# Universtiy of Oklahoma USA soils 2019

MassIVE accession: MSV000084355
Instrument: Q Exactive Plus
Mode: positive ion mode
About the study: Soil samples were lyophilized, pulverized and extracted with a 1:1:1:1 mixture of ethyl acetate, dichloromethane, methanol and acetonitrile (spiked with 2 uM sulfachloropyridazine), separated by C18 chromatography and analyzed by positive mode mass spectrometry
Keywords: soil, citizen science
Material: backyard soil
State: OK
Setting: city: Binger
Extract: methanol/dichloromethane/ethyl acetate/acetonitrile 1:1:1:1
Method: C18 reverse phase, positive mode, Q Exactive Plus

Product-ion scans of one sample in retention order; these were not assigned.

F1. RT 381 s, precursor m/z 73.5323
mz,intensity
56.050,100
57.034,45
57.071,21
66.010,8
71.756,19
71.957,9

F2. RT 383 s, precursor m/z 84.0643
mz,intensity
56.050,100
67.055,3

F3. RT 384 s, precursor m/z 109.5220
mz,intensity
72.938,5
77.999,13
86.007,4
87.004,100
96.010,11

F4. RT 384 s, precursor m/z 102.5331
mz,intensity
56.965,100
70.013,13
70.988,7
79.018,33
88.024,20
91.028,3

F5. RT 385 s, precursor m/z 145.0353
mz,intensity
60.987,3
62.930,8
78.998,7
97.008,13
121.966,22
122.019,100
140.030,3
145.035,23

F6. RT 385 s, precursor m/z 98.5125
mz,intensity
56.965,100
57.045,4

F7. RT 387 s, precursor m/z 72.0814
mz,intensity
55.019,2
55.055,43
56.050,3
57.058,11
72.081,100

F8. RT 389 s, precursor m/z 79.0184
mz,intensity
55.656,5
61.011,13
63.999,58
73.045,5
79.022,100

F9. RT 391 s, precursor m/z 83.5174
mz,intensity
56.050,100
71.058,27
80.050,26

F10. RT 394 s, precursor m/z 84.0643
mz,intensity
56.050,100

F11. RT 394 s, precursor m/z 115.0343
mz,intensity
69.071,86
70.066,100
80.058,16

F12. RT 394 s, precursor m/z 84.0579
mz,intensity
56.050,100
84.056,86

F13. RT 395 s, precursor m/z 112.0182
mz,intensity
56.965,41
61.040,9
68.008,14
70.066,7
77.013,56
86.019,25
89.002,100
98.008,65
100.029,6
107.013,8

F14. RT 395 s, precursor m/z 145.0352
mz,intensity
62.930,13
78.997,6
84.960,4
97.008,13
103.956,3
104.009,4
121.966,29
122.019,100
145.035,23

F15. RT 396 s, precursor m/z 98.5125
mz,intensity
56.965,100
57.045,5
70.066,5

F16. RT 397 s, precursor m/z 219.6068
mz,intensity
56.965,100
57.071,73
126.033,9
135.038,14
173.083,10
175.111,13
176.078,29
185.082,31
199.094,14
208.099,28

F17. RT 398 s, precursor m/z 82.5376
mz,intensity
55.038,23
55.055,100

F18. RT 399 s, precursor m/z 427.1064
mz,intensity
56.965,9
84.960,11
105.034,100
163.075,20
179.002,12
197.012,44
215.022,13
232.927,5
399.112,11
427.106,80

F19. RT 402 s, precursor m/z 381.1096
mz,intensity
55.917,15
55.921,18
171.062,100
358.012,20

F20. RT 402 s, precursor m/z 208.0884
mz,intensity
84.960,100
102.970,16
120.981,4
125.986,19
143.997,25
167.013,10

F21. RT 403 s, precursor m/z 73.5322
mz,intensity
55.490,7
56.050,100
57.034,50
57.071,13
69.016,8
70.895,18

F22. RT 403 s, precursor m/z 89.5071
mz,intensity
61.029,11
70.066,3
72.045,6
72.081,100

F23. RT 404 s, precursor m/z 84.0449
mz,intensity
56.050,22
84.045,100

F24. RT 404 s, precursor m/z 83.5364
mz,intensity
56.050,100
64.939,39
80.883,41

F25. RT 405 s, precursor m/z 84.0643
mz,intensity
56.050,100
67.055,5

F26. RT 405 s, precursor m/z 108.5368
mz,intensity
56.965,9
67.055,10
85.007,5
86.007,100
88.912,4
95.012,8

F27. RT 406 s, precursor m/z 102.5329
mz,intensity
56.965,100
70.013,15
70.988,3
79.018,51
88.023,22

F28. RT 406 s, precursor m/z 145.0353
mz,intensity
62.930,15
78.997,6
84.960,4
97.008,11
103.956,6
104.009,4
121.966,44
122.019,100
140.030,4
145.035,25

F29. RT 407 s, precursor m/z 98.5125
mz,intensity
56.965,100
57.045,5
70.066,6

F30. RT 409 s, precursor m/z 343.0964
mz,intensity
56.965,56
149.048,35
197.012,25
253.074,76
271.085,33
276.090,21
279.053,48
297.064,100
302.069,30
320.080,22

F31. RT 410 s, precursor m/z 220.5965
mz,intensity
56.965,56
57.071,100
90.977,40
130.010,10
131.038,8
144.020,7
149.048,14
153.025,8
179.001,10
197.012,29

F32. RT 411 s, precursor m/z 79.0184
mz,intensity
61.011,16
62.850,5
63.998,39
76.019,4
76.850,4
79.022,100

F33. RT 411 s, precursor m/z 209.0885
mz,intensity
56.966,7
57.071,5
84.960,100
85.963,12
102.971,15
125.986,13
143.997,19
145.000,9
167.013,8

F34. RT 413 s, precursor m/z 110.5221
mz,intensity
56.965,11
60.045,6
72.938,7
77.999,14
87.004,100
88.005,24
88.023,11
96.010,13
97.010,11
99.014,8

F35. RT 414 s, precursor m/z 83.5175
mz,intensity
56.050,100
62.035,15
65.539,15
69.195,16
69.837,47
69.841,98
69.859,15
75.856,16

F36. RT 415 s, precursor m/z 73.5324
mz,intensity
56.050,100
56.058,21
57.034,51
57.071,9
58.842,8

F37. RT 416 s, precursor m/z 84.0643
mz,intensity
56.050,100
67.055,3

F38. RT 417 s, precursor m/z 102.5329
mz,intensity
56.966,100
70.013,8
79.018,39
88.023,19

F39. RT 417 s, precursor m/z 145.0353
mz,intensity
60.987,3
62.930,23
78.998,6
84.960,6
97.008,12
103.956,8
104.009,4
121.966,61
122.019,100
145.035,27

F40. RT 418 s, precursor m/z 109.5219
mz,intensity
72.938,4
77.999,14
86.007,5
87.004,100
96.010,12

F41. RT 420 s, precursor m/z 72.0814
mz,intensity
53.039,2
55.019,4
55.055,42
56.050,2
57.058,10
72.081,100

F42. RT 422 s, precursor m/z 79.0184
mz,intensity
61.011,11
63.998,64
68.458,5
69.722,53
79.022,100

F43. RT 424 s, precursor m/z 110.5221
mz,intensity
56.965,7
72.938,7
77.999,13
87.004,100
88.005,24
88.024,9
90.948,5
96.010,12
97.010,12
99.014,7

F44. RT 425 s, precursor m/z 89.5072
mz,intensity
61.029,10
70.066,5
72.045,4
72.081,100

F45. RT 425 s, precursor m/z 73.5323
mz,intensity
55.055,7
56.050,100
57.034,17
57.071,11
68.347,7

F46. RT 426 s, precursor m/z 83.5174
mz,intensity
50.145,26
53.371,22
56.050,100
59.413,25
60.573,24
66.094,26
71.733,48

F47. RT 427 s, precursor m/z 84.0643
mz,intensity
56.050,100
67.055,4

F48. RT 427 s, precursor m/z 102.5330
mz,intensity
56.965,100
70.013,8
79.018,40
88.024,22

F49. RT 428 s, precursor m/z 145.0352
mz,intensity
62.930,36
78.998,5
84.960,6
97.008,11
103.956,13
121.966,90
122.019,100
145.035,25

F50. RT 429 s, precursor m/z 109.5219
mz,intensity
72.938,5
77.999,15
86.007,3
87.004,100
96.010,12

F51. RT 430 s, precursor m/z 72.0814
mz,intensity
55.019,3
55.055,45
56.050,2
57.058,11
72.081,100

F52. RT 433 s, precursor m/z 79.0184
mz,intensity
50.398,5
53.358,5
61.011,12
63.998,56
79.022,100

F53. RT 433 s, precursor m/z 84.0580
mz,intensity
56.050,100
84.056,94

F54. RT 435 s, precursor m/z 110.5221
mz,intensity
56.965,7
69.045,5
72.938,5
77.999,13
87.004,100
88.005,25
88.023,7
96.010,10
97.010,13
99.014,5

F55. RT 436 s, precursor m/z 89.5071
mz,intensity
61.029,5
70.066,6
72.045,10
72.081,100

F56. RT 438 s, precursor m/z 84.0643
mz,intensity
56.050,100
69.058,3

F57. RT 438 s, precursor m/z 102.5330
mz,intensity
56.965,100
70.013,20
70.896,8
79.018,42
88.024,19

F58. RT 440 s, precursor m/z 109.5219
mz,intensity
72.938,4
77.999,11
86.007,3
87.004,100
96.010,11

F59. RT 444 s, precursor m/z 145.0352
mz,intensity
62.930,38
78.997,5
97.008,7
103.956,15
121.966,100
122.019,51
145.035,12

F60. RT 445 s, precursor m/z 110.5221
mz,intensity
56.966,6
69.045,5
72.938,7
77.999,14
87.004,100
88.005,30
88.024,6
96.010,11
97.010,15
99.014,10

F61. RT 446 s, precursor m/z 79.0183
mz,intensity
57.206,6
61.011,11
62.019,7
63.998,47
64.752,5
65.139,5
79.022,100

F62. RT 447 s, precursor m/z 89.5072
mz,intensity
61.029,11
70.066,3
72.045,10
72.081,100

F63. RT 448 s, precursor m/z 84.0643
mz,intensity
56.050,100
67.055,3

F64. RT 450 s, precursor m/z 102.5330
mz,intensity
56.965,100
70.013,13
79.018,30
88.023,20

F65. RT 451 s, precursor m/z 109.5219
mz,intensity
72.938,4
77.999,16
86.007,3
87.004,100
96.010,12
98.014,5

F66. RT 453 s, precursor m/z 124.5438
mz,intensity
83.061,100
84.045,17
84.056,24
107.061,30

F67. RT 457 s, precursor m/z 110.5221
mz,intensity
56.965,5
69.045,5
72.938,6
77.999,14
87.004,100
88.005,42
90.948,4
96.010,11
97.010,25
99.014,9

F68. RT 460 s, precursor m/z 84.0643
mz,intensity
56.050,100

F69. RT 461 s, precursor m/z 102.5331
mz,intensity
56.966,100
70.013,10
79.018,37
88.024,19

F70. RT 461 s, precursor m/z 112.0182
mz,intensity
56.050,3
56.965,4
70.066,4
77.013,10
89.002,100
95.025,4
97.010,4
98.008,55
100.012,4
112.018,19

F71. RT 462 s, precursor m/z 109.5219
mz,intensity
69.045,4
72.938,5
77.999,12
87.004,100
96.010,12
98.014,5

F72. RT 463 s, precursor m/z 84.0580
mz,intensity
56.050,96
67.055,3
71.005,12
84.056,100

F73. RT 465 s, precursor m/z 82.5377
mz,intensity
55.055,14
56.050,100
64.898,10

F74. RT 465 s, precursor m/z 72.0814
mz,intensity
55.018,2
55.055,45
57.058,14
72.081,100

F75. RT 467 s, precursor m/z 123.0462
mz,intensity
56.965,58
79.019,100
80.050,48
88.024,29
95.050,32
100.024,27

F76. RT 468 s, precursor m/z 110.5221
mz,intensity
69.045,5
72.938,6
77.999,12
79.000,4
87.004,100
88.005,53
90.948,4
96.010,10
97.010,33
99.014,9

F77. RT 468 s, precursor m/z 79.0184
mz,intensity
61.011,15
63.760,5
63.999,53
71.603,12
76.338,6
79.022,100

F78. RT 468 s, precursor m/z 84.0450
mz,intensity
56.050,23
67.055,1
84.045,100

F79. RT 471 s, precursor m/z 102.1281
mz,intensity
56.965,100
70.013,16
79.018,47
88.024,26
102.128,5

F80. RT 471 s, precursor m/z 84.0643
mz,intensity
56.050,100

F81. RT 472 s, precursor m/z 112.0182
mz,intensity
77.013,3
89.002,100
95.025,3
98.008,50
112.018,21

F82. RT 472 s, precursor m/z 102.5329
mz,intensity
56.965,100
70.013,13
71.893,3
79.018,42
88.023,25

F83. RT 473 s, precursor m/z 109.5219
mz,intensity
69.045,4
72.938,5
77.999,12
86.007,5
87.004,100
96.010,12
98.014,6

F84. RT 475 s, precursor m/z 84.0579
mz,intensity
56.050,100
84.056,97

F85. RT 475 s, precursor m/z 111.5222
mz,intensity
56.966,7
70.066,7
71.037,10
71.041,8
83.947,5
88.005,100
89.002,42
97.004,6
97.009,43
98.008,14

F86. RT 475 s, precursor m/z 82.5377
mz,intensity
55.055,37
56.050,100

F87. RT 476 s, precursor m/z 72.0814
mz,intensity
53.039,1
55.019,2
55.055,39
57.058,14
72.081,100

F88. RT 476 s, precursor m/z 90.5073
mz,intensity
59.902,5
60.260,5
72.081,100

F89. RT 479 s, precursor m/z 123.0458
mz,intensity
56.965,86
79.018,92
80.050,76
88.023,48
95.050,100
115.837,49

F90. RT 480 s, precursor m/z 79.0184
mz,intensity
51.234,6
53.158,5
61.011,11
63.998,46
70.239,5
79.022,100

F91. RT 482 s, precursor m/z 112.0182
mz,intensity
79.997,5
88.005,9
89.002,100
98.008,61
101.011,3
112.018,27

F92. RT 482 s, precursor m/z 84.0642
mz,intensity
56.050,100
67.055,4

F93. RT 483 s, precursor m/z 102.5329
mz,intensity
56.965,100
70.013,12
79.018,26
88.023,23

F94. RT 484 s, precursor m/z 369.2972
mz,intensity
60.020,1
105.071,1
120.889,1
219.174,10
220.178,3
335.152,4
336.157,2
348.697,20
349.198,2
369.297,100

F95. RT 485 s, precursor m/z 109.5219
mz,intensity
69.045,10
72.938,4
77.999,13
86.007,3
87.004,100
89.009,3
90.948,3
93.045,3
96.010,14
98.014,14

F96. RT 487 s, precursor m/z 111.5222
mz,intensity
68.008,4
70.066,5
78.999,5
88.005,100
89.002,33
97.010,60
98.007,34
108.913,3

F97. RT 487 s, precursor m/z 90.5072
mz,intensity
72.081,100
73.085,6
86.041,6

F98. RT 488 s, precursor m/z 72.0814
mz,intensity
53.039,4
55.019,2
55.055,47
56.050,1
57.058,12
72.081,100

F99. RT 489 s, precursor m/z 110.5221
mz,intensity
69.045,9
72.938,4
77.999,9
78.999,4
87.004,54
88.005,100
96.010,5
97.010,58
99.014,5
106.015,4

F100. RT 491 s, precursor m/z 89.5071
mz,intensity
61.029,7
72.045,15
72.081,100
